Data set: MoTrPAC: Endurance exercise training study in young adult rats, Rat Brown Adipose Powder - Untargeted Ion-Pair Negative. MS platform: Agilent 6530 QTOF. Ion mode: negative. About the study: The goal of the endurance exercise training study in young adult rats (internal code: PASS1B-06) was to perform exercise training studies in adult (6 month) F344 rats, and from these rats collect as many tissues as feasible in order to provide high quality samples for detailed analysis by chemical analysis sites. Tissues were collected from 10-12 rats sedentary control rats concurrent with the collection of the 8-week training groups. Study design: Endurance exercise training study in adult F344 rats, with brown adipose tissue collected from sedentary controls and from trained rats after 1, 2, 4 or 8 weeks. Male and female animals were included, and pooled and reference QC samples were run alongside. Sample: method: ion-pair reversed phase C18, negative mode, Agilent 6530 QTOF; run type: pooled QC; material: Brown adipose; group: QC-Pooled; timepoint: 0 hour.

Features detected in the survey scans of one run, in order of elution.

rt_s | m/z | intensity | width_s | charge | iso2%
819 | 764.049 | 2.5e3 | 21 | - | -
819 | 480.999 | 2.3e3 | 16 | - | -
820 | 687.031 | 4.9e3 | 60 | - | -
820 | 723.039 | 4.7e3 | 55 | - | -
820 | 473.267 | 4.2e3 | 5 | - | -
820 | 716.042 | 3.3e3 | 31 | - | -
820 | 430.292 | 3.2e3 | 6 | - | -
820 | 748.050 | 2.9e3 | 45 | - | -
820 | 734.049 | 2.9e3 | 39 | - | -
820 | 814.057 | 2.4e3 | 17 | - | -
820 | 822.053 | 2.3e3 | 33 | - | -
821 | 359.184 | 6.0e3 | 5 | - | -
821 | 868.065 | 4.1e3 | 57 | - | -
821 | 740.043 | 3.3e3 | 33 | - | -
821 | 712.042 | 3.1e3 | 50 | - | -
821 | 531.014 | 3.0e3 | 12 | - | -
821 | 826.036 | 3.0e3 | 24 | - | -
821 | 754.049 | 3.0e3 | 39 | - | -
821 | 656.045 | 2.9e3 | 51 | - | -
821 | 756.048 | 2.7e3 | 28 | - | -
821 | 700.039 | 2.5e3 | 16 | - | -
821 | 812.045 | 2.3e3 | 30 | - | -
821 | 794.047 | 2.3e3 | 8 | - | -
821 | 780.049 | 2.2e3 | 39 | - | -
822 | 996.741 | 9.6e3 | 44 | - | -
822 | 1081.718 | 7.7e3 | 17 | - | -
822 | 362.158 | 7.4e3 | 5 | - | -
822 | 1166.696 | 5.8e3 | 17 | - | -
822 | 726.039 | 3.3e3 | 33 | - | -
822 | 694.038 | 3.3e3 | 17 | - | -
822 | 690.041 | 3.2e3 | 17 | - | -
822 | 738.046 | 2.6e3 | 43 | - | -
822 | 535.007 | 2.3e3 | 13 | - | -
823 | 777.041 | 4.6e3 | 51 | 1 | -
823 | 685.029 | 4.0e3 | 15 | - | -
823 | 742.046 | 3.5e3 | 36 | - | -
823 | 585.010 | 3.4e3 | 16 | - | -
823 | 666.033 | 2.9e3 | 10 | - | -
823 | 802.054 | 2.2e3 | 33 | - | -
824 | 717.032 | 3.3e3 | 17 | - | -
824 | 547.008 | 2.9e3 | 12 | - | -
824 | 500.251 | 2.8e3 | 4 | - | -
824 | 786.053 | 2.5e3 | 24 | - | -
824 | 730.040 | 2.5e3 | 18 | - | -
824 | 702.039 | 2.4e3 | 17 | - | -
824 | 495.004 | 2.3e3 | 16 | - | -
824 | 840.060 | 2.3e3 | 40 | - | -
824 | 852.054 | 2.2e3 | 23 | - | -
825 | 537.342 | 8.4e3 | 6 | 1 | -
825 | 673.023 | 4.2e3 | 15 | - | -
825 | 633.019 | 3.6e3 | 17 | 1 | 99
825 | 770.056 | 3.1e3 | 15 | - | -
825 | 875.053 | 2.4e3 | 9 | - | -
825 | 834.055 | 2.3e3 | 51 | - | -
825 | 628.027 | 2.3e3 | 12 | - | -
825 | 788.061 | 2.2e3 | 4 | - | -
826 | 473.220 | 5.0e3 | 6 | - | -
826 | 637.014 | 4.5e3 | 10 | - | -
826 | 691.026 | 3.3e3 | 10 | - | -
826 | 595.014 | 2.8e3 | 5 | - | -
826 | 672.036 | 2.2e3 | 10 | - | -
827 | 401.899 | 1.1e4 | 97 | - | -
827 | 838.542 | 8.1e3 | 5 | 1 | -
827 | 1020.706 | 6.8e3 | 4 | - | -
827 | 525.341 | 4.9e3 | 5 | - | -
827 | 796.494 | 4.8e3 | 5 | 1 | -
827 | 141.017 | 4.4e3 | 6 | - | -
827 | 515.313 | 4.2e3 | 5 | - | -
827 | 782.479 | 4.2e3 | 5 | - | -
827 | 621.360 | 3.9e3 | 5 | - | -
827 | 445.303 | 2.6e3 | 5 | - | -
827 | 533.006 | 2.6e3 | 9 | - | -
827 | 561.010 | 2.4e3 | 11 | - | -
827 | 650.021 | 2.2e3 | 7 | - | -
828 | 712.411 | 3.1e3 | 6 | - | -
828 | 549.008 | 2.7e3 | 11 | - | -
828 | 642.035 | 2.5e3 | 20 | - | -
828 | 537.004 | 2.3e3 | 7 | - | -
829 | 323.186 | 4.3e3 | 4 | - | -
829 | 605.010 | 3.9e3 | 13 | - | -
829 | 510.269 | 2.8e3 | 4 | - | -
829 | 532.249 | 2.5e3 | 4 | - | -
829 | 700.029 | 2.2e3 | 11 | - | -
829 | 581.008 | 2.2e3 | 10 | - | -
830 | 280.159 | 3.2e3 | 61 | - | -
830 | 801.038 | 2.2e3 | 13 | - | -
831 | 964.267 | 3.7e3 | 6 | - | -
831 | 988.267 | 2.9e3 | 6 | - | -
831 | 746.045 | 2.7e3 | 33 | - | -
831 | 621.013 | 2.4e3 | 11 | - | -
832 | 498.290 | 8.2e3 | 6 | - | -
832 | 496.305 | 5.4e3 | 5 | 1 | -
832 | 773.053 | 2.4e3 | 5 | - | -
833 | 287.121 | 7.7e3 | 5 | - | -
833 | 703.026 | 2.7e3 | 9 | - | -
834 | 1166.695 | 7.0e3 | 11 | - | -
834 | 1038.021 | 3.7e3 | 23 | - | -
834 | 514.359 | 3.0e3 | 4 | - | -
835 | 1081.718 | 7.4e3 | 11 | - | -
835 | 667.016 | 2.4e3 | 6 | - | -
835 | 1147.051 | 2.4e3 | 13 | - | -
836 | 911.763 | 1.1e4 | 12 | - | -
836 | 953.044 | 4.4e3 | 54 | - | -
836 | 426.261 | 3.4e3 | 6 | - | -
836 | 348.185 | 2.9e3 | 7 | - | -
836 | 1189.061 | 2.3e3 | 11 | - | -
836 | 1099.054 | 2.2e3 | 9 | - | -
838 | 499.287 | 6.6e3 | 6 | 1 | -
838 | 1193.059 | 2.6e3 | 13 | - | -
838 | 1183.057 | 2.5e3 | 13 | - | -
839 | 498.289 | 7.7e3 | 4 | - | -
839 | 468.261 | 5.8e3 | 6 | - | -
839 | 484.276 | 3.2e3 | 12 | - | -
839 | 572.310 | 2.6e3 | 14 | - | -
839 | 1187.055 | 2.6e3 | 13 | - | -
839 | 1125.050 | 2.6e3 | 5 | - | -
839 | 1113.049 | 2.5e3 | 9 | - | -
839 | 1167.055 | 2.4e3 | 12 | - | -
839 | 1175.060 | 2.4e3 | 14 | - | -
839 | 1107.052 | 2.4e3 | 13 | - | -
839 | 1169.056 | 2.3e3 | 10 | - | -
839 | 1115.050 | 2.3e3 | 11 | - | -
839 | 1103.049 | 2.2e3 | 9 | - | -
839 | 1069.046 | 2.2e3 | 14 | - | -
842 | 1157.018 | 3.2e3 | 5 | - | -
842 | 1171.012 | 2.9e3 | 5 | - | -
842 | 536.263 | 2.5e3 | 5 | - | -
843 | 1081.677 | 8.2e3 | 7 | - | -
843 | 1187.014 | 3.3e3 | 7 | - | -
843 | 1109.012 | 3.1e3 | 6 | - | -
843 | 1179.012 | 3.0e3 | 7 | - | -
843 | 1061.004 | 3.0e3 | 7 | - | -
843 | 1141.017 | 2.8e3 | 5 | - | -
843 | 1043.005 | 2.7e3 | 8 | - | -
843 | 955.007 | 2.3e3 | 5 | - | -
843 | 1035.010 | 2.2e3 | 5 | - | -
844 | 1135.013 | 3.1e3 | 5 | - | -
844 | 1143.015 | 3.0e3 | 5 | - | -
844 | 1107.011 | 2.9e3 | 6 | - | -
844 | 1039.001 | 2.9e3 | 5 | - | -
845 | 996.702 | 9.6e3 | 7 | - | -
845 | 979.983 | 7.3e3 | 5 | - | -
845 | 316.910 | 6.8e3 | 5 | - | -
845 | 953.005 | 4.7e3 | 7 | - | -
845 | 1147.016 | 3.3e3 | 11 | - | -
845 | 1169.017 | 3.1e3 | 7 | - | -
845 | 1155.019 | 2.9e3 | 5 | - | -
845 | 1089.007 | 2.7e3 | 5 | - | -
845 | 1079.009 | 2.7e3 | 5 | - | -
845 | 472.240 | 2.6e3 | 18 | - | -
845 | 1051.004 | 2.5e3 | 7 | - | -
845 | 1003.010 | 2.2e3 | 7 | - | -
846 | 130.940 | 1.1e4 | 58 | - | -
846 | 231.935 | 5.4e3 | 7 | - | -
846 | 1105.009 | 3.2e3 | 10 | - | -
846 | 1185.016 | 3.2e3 | 7 | - | -
846 | 1137.010 | 3.0e3 | 7 | - | -
846 | 1111.014 | 2.7e3 | 10 | - | -
846 | 1178.031 | 2.3e3 | 6 | - | -
847 | 401.881 | 1.1e4 | 32 | - | -
847 | 316.906 | 7.4e3 | 20 | - | -
847 | 1177.000 | 3.3e3 | 26 | - | -
847 | 1064.990 | 3.2e3 | 29 | - | -
847 | 1163.010 | 3.0e3 | 7 | - | -
847 | 1058.992 | 2.8e3 | 32 | - | -
847 | 115.917 | 2.6e3 | 57 | - | -
847 | 996.986 | 2.5e3 | 32 | - | -
848 | 826.746 | 1.1e4 | 21 | - | -
848 | 911.720 | 1.0e4 | 20 | - | -
848 | 512.260 | 6.7e3 | 5 | - | -
848 | 1182.996 | 3.7e3 | 29 | - | -
848 | 1174.995 | 3.6e3 | 23 | - | -
848 | 1070.992 | 3.4e3 | 11 | - | -
848 | 1152.995 | 3.2e3 | 26 | - | -
848 | 1145.017 | 3.2e3 | 10 | 1 | -
848 | 1092.996 | 3.0e3 | 32 | - | -
848 | 988.990 | 2.9e3 | 30 | - | -
848 | 992.988 | 2.8e3 | 32 | - | -
848 | 1036.991 | 2.7e3 | 34 | - | -
848 | 1008.990 | 2.7e3 | 33 | - | -
848 | 1074.012 | 2.6e3 | 10 | - | -
848 | 1032.993 | 2.6e3 | 8 | - | -
848 | 1122.022 | 2.6e3 | 10 | - | -
848 | 1006.995 | 2.5e3 | 42 | - | -
848 | 1078.015 | 2.5e3 | 12 | - | -
848 | 100.931 | 2.3e3 | 59 | - | -
848 | 1134.023 | 2.2e3 | 9 | - | -
849 | 231.933 | 5.3e3 | 34 | - | -
849 | 328.185 | 4.4e3 | 35 | - | -
849 | 868.021 | 3.9e3 | 21 | - | -
849 | 1173.003 | 3.5e3 | 35 | - | -
849 | 1142.995 | 3.5e3 | 27 | - | -
849 | 1148.995 | 3.5e3 | 19 | - | -
849 | 1134.997 | 3.5e3 | 27 | - | -
849 | 1088.991 | 3.3e3 | 29 | - | -
849 | 1110.992 | 3.2e3 | 7 | - | -
849 | 1054.992 | 3.2e3 | 32 | - | -
849 | 1184.999 | 3.2e3 | 26 | - | -
849 | 1034.990 | 2.8e3 | 27 | - | -
849 | 1110.010 | 2.6e3 | 11 | - | -
849 | 1170.018 | 2.6e3 | 11 | - | -
849 | 994.989 | 2.4e3 | 31 | - | -
849 | 1019.003 | 2.4e3 | 9 | - | -
849 | 990.987 | 2.4e3 | 17 | - | -
849 | 1044.004 | 2.3e3 | 5 | - | -
850 | 1166.640 | 7.0e3 | 19 | - | -
850 | 1140.994 | 3.9e3 | 29 | - | -
850 | 1160.998 | 3.7e3 | 31 | - | -
850 | 1124.993 | 3.5e3 | 32 | - | -
850 | 1144.998 | 3.4e3 | 28 | - | -
850 | 1130.999 | 3.1e3 | 32 | - | -
850 | 1048.996 | 2.9e3 | 31 | - | -
850 | 1082.992 | 2.9e3 | 30 | - | -
850 | 1028.990 | 2.8e3 | 20 | - | -
850 | 1010.988 | 2.8e3 | 26 | - | -
850 | 1012.992 | 2.4e3 | 37 | - | -
850 | 544.259 | 2.2e3 | 10 | - | -
851 | 350.183 | 9.0e3 | 4 | - | -
851 | 1190.995 | 3.3e3 | 18 | - | -
851 | 1193.001 | 3.2e3 | 33 | - | -
851 | 1114.996 | 3.2e3 | 29 | - | -
851 | 1180.998 | 3.2e3 | 25 | - | -
851 | 1162.998 | 3.1e3 | 25 | - | -
851 | 1040.990 | 3.1e3 | 33 | - | -
851 | 1080.991 | 3.0e3 | 33 | - | -
851 | 1052.993 | 3.0e3 | 33 | - | -
851 | 1066.992 | 2.8e3 | 32 | - | -
851 | 249.137 | 2.8e3 | 4 | - | -
851 | 958.989 | 2.3e3 | 30 | - | -
852 | 1081.666 | 8.7e3 | 19 | - | -
852 | 952.994 | 4.9e3 | 25 | - | -
852 | 1116.997 | 3.9e3 | 27 | - | -
852 | 1016.248 | 3.7e3 | 6 | 1 | -
852 | 1132.998 | 3.6e3 | 32 | - | -
852 | 1108.994 | 3.4e3 | 31 | - | -
852 | 1197.001 | 3.4e3 | 28 | - | -
852 | 1090.990 | 3.2e3 | 14 | - | -
852 | 1094.999 | 3.0e3 | 23 | - | -
852 | 1156.000 | 2.9e3 | 10 | - | -
852 | 467.263 | 2.7e3 | 16 | - | -
852 | 1020.989 | 2.6e3 | 33 | - | -
852 | 972.987 | 2.5e3 | 20 | - | -
852 | 295.123 | 2.2e3 | 9 | - | -
853 | 996.693 | 9.9e3 | 17 | - | -
853 | 471.240 | 5.6e3 | 17 | - | -
853 | 1164.995 | 3.7e3 | 32 | - | -
853 | 1194.989 | 3.7e3 | 7 | - | -
853 | 1138.996 | 3.5e3 | 27 | - | -
853 | 1096.993 | 3.4e3 | 25 | 1 | 104
853 | 1169.000 | 3.3e3 | 30 | - | -
853 | 1074.999 | 3.2e3 | 33 | - | -
853 | 1078.993 | 3.0e3 | 27 | - | -
853 | 1018.986 | 3.0e3 | 25 | - | -
853 | 1032.987 | 2.9e3 | 27 | - | -
853 | 1050.991 | 2.7e3 | 32 | - | -
853 | 694.922 | 2.7e3 | 4 | - | -
853 | 1004.977 | 2.5e3 | 13 | - | -
853 | 1000.990 | 2.4e3 | 33 | - | -
853 | 962.977 | 2.3e3 | 12 | - | -
853 | 946.982 | 2.2e3 | 12 | - | -
854 | 564.267 | 7.8e3 | 5 | 1 | -
854 | 283.122 | 5.0e3 | 8 | - | -
854 | 1118.997 | 3.5e3 | 30 | - | -
854 | 1112.996 | 3.5e3 | 29 | - | -
854 | 1068.991 | 3.3e3 | 26 | - | -
854 | 1178.999 | 3.3e3 | 27 | - | -
854 | 553.273 | 3.1e3 | 5 | 1 | -
854 | 1024.990 | 3.1e3 | 34 | - | -
854 | 1003.992 | 2.9e3 | 23 | - | -
854 | 1062.991 | 2.8e3 | 13 | - | -
854 | 1002.990 | 2.7e3 | 30 | - | -
854 | 978.985 | 2.6e3 | 12 | - | -
854 | 1132.014 | 2.6e3 | 14 | - | -
854 | 511.227 | 2.4e3 | 5 | - | -
855 | 1084.994 | 3.8e3 | 33 | 1 | 90
855 | 1038.985 | 3.7e3 | 22 | - | -
855 | 1147.000 | 3.5e3 | 20 | 1 | -
855 | 1100.995 | 3.2e3 | 28 | - | -
855 | 1022.993 | 3.1e3 | 32 | - | -
855 | 415.332 | 2.8e3 | 12 | - | -
855 | 1050.002 | 2.6e3 | 37 | - | -
855 | 938.983 | 2.5e3 | 22 | - | -
855 | 942.985 | 2.3e3 | 17 | - | -
856 | 1068.007 | 3.3e3 | 34 | - | -
856 | 1126.007 | 3.3e3 | 35 | 1 | -
856 | 1198.012 | 3.1e3 | 33 | - | -
856 | 1136.997 | 3.0e3 | 29 | - | -
856 | 1076.992 | 3.0e3 | 27 | - | -
856 | 1014.987 | 2.8e3 | 23 | - | -
856 | 468.262 | 2.7e3 | 21 | - | -
856 | 1030.991 | 2.6e3 | 27 | - | -
856 | 959.994 | 2.6e3 | 34 | - | -
856 | 910.973 | 2.6e3 | 23 | - | -
856 | 998.992 | 2.4e3 | 33 | - | -
857 | 434.266 | 6.5e3 | 6 | - | -
857 | 484.255 | 4.1e3 | 29 | - | -
857 | 980.984 | 3.9e3 | 38 | - | -
857 | 992.253 | 3.6e3 | 8 | 1 | -
857 | 1157.000 | 3.5e3 | 33 | - | -
857 | 1060.991 | 3.4e3 | 27 | - | -
857 | 1136.010 | 3.4e3 | 36 | - | -
857 | 1104.993 | 3.2e3 | 31 | - | -
857 | 686.176 | 3.1e3 | 7 | - | -
857 | 1150.012 | 3.1e3 | 37 | - | -
857 | 1102.994 | 3.1e3 | 33 | - | -
857 | 1016.992 | 2.9e3 | 28 | - | -
857 | 986.987 | 2.9e3 | 31 | - | -
857 | 516.230 | 2.9e3 | 8 | - | -
858 | 494.259 | 5.9e3 | 8 | - | -
858 | 295.214 | 4.6e3 | 5 | - | -
858 | 1144.008 | 3.9e3 | 32 | - | -
858 | 1034.002 | 3.6e3 | 38 | - | -
858 | 1178.008 | 3.5e3 | 36 | - | -
858 | 1175.003 | 3.5e3 | 16 | - | -
858 | 1189.000 | 3.4e3 | 33 | - | -
858 | 1195.000 | 3.3e3 | 22 | 1 | -
858 | 1118.005 | 3.3e3 | 33 | - | -
858 | 1120.996 | 3.1e3 | 18 | 1 | -
858 | 1182.013 | 3.0e3 | 33 | - | -
858 | 918.988 | 2.3e3 | 32 | - | -
859 | 332.173 | 4.1e3 | 7 | - | -
859 | 1122.981 | 4.1e3 | 20 | - | -
859 | 1162.012 | 3.6e3 | 32 | - | -
859 | 953.999 | 3.5e3 | 29 | 1 | -
859 | 1160.007 | 3.5e3 | 39 | - | -
859 | 1054.004 | 3.4e3 | 34 | - | -
859 | 1170.997 | 3.2e3 | 28 | - | -
859 | 1166.008 | 3.2e3 | 40 | 1 | -
859 | 1056.003 | 3.1e3 | 34 | - | -
859 | 997.998 | 3.1e3 | 32 | - | -
859 | 1056.993 | 3.1e3 | 25 | - | -
859 | 1042.991 | 3.0e3 | 19 | - | -
859 | 1114.005 | 2.8e3 | 34 | - | -
859 | 984.982 | 2.7e3 | 36 | - | -
859 | 933.996 | 2.3e3 | 42 | - | -
859 | 939.989 | 2.3e3 | 9 | - | -
860 | 266.200 | 5.1e3 | 5 | - | -
860 | 1016.000 | 3.5e3 | 33 | - | -
860 | 1011.996 | 3.4e3 | 30 | - | -
860 | 1070.006 | 3.3e3 | 25 | - | -
860 | 1180.013 | 3.3e3 | 24 | - | -
860 | 1104.005 | 3.2e3 | 26 | - | -
860 | 1134.005 | 3.2e3 | 42 | - | -
860 | 1130.009 | 3.2e3 | 38 | - | -
860 | 329.192 | 3.1e3 | 5 | - | -
860 | 1088.002 | 3.1e3 | 39 | - | -
860 | 1032.003 | 3.0e3 | 36 | - | -
860 | 1170.008 | 3.0e3 | 36 | - | -
860 | 494.305 | 2.9e3 | 13 | 1 | -
860 | 969.999 | 2.9e3 | 32 | - | -
860 | 1178.019 | 2.9e3 | 10 | - | -
860 | 1036.003 | 2.9e3 | 34 | - | -
860 | 1192.006 | 2.9e3 | 17 | - | -
860 | 967.996 | 2.3e3 | 41 | 1 | -
860 | 946.991 | 2.2e3 | 26 | - | -
861 | 1037.989 | 5.3e3 | 36 | - | -
861 | 972.232 | 3.8e3 | 7 | 1 | -
861 | 1156.010 | 3.8e3 | 37 | - | -
861 | 1022.002 | 3.7e3 | 34 | - | -
861 | 1110.002 | 3.7e3 | 31 | 1 | -
861 | 1098.005 | 3.5e3 | 27 | - | -
861 | 1080.005 | 3.5e3 | 42 | - | -
861 | 1040.000 | 3.4e3 | 40 | - | -
861 | 1150.997 | 3.3e3 | 30 | 1 | -
861 | 1066.002 | 3.2e3 | 29 | - | -
861 | 1029.997 | 3.2e3 | 33 | - | -
861 | 987.995 | 3.1e3 | 33 | - | -
861 | 1048.005 | 3.0e3 | 36 | - | -
861 | 1005.999 | 2.9e3 | 37 | - | -
861 | 993.997 | 2.9e3 | 34 | - | -
861 | 951.993 | 2.9e3 | 34 | - | -
861 | 972.002 | 2.8e3 | 31 | 1 | -
861 | 1046.993 | 2.7e3 | 33 | - | -
861 | 947.994 | 2.7e3 | 35 | - | -
861 | 1026.989 | 2.6e3 | 28 | - | -
861 | 949.995 | 2.6e3 | 35 | - | -
861 | 970.989 | 2.3e3 | 26 | - | -
861 | 927.990 | 2.3e3 | 32 | - | -
862 | 1140.006 | 3.5e3 | 34 | - | -
862 | 1142.006 | 3.5e3 | 35 | - | -
862 | 1072.005 | 3.5e3 | 37 | - | -
862 | 1074.003 | 3.3e3 | 33 | - | -
862 | 1090.004 | 3.3e3 | 36 | 1 | 100
862 | 1184.009 | 3.1e3 | 38 | - | -
862 | 744.923 | 3.1e3 | 4 | - | -
862 | 1062.002 | 3.1e3 | 21 | - | -
862 | 989.996 | 3.1e3 | 36 | - | -
862 | 1009.999 | 3.0e3 | 40 | - | -
862 | 1186.010 | 2.9e3 | 40 | - | -
862 | 1024.000 | 2.8e3 | 33 | - | -
862 | 991.997 | 2.7e3 | 30 | - | -
862 | 1044.989 | 2.7e3 | 28 | - | -
862 | 965.997 | 2.6e3 | 32 | - | -
862 | 1000.005 | 2.5e3 | 39 | - | -
863 | 690.008 | 5.3e3 | 4 | - | -
863 | 774.981 | 4.7e3 | 5 | - | -
863 | 538.276 | 4.3e3 | 8 | - | -
863 | 1188.013 | 3.6e3 | 38 | - | -
863 | 1108.007 | 3.5e3 | 33 | - | -
863 | 560.258 | 3.5e3 | 9 | 1 | -
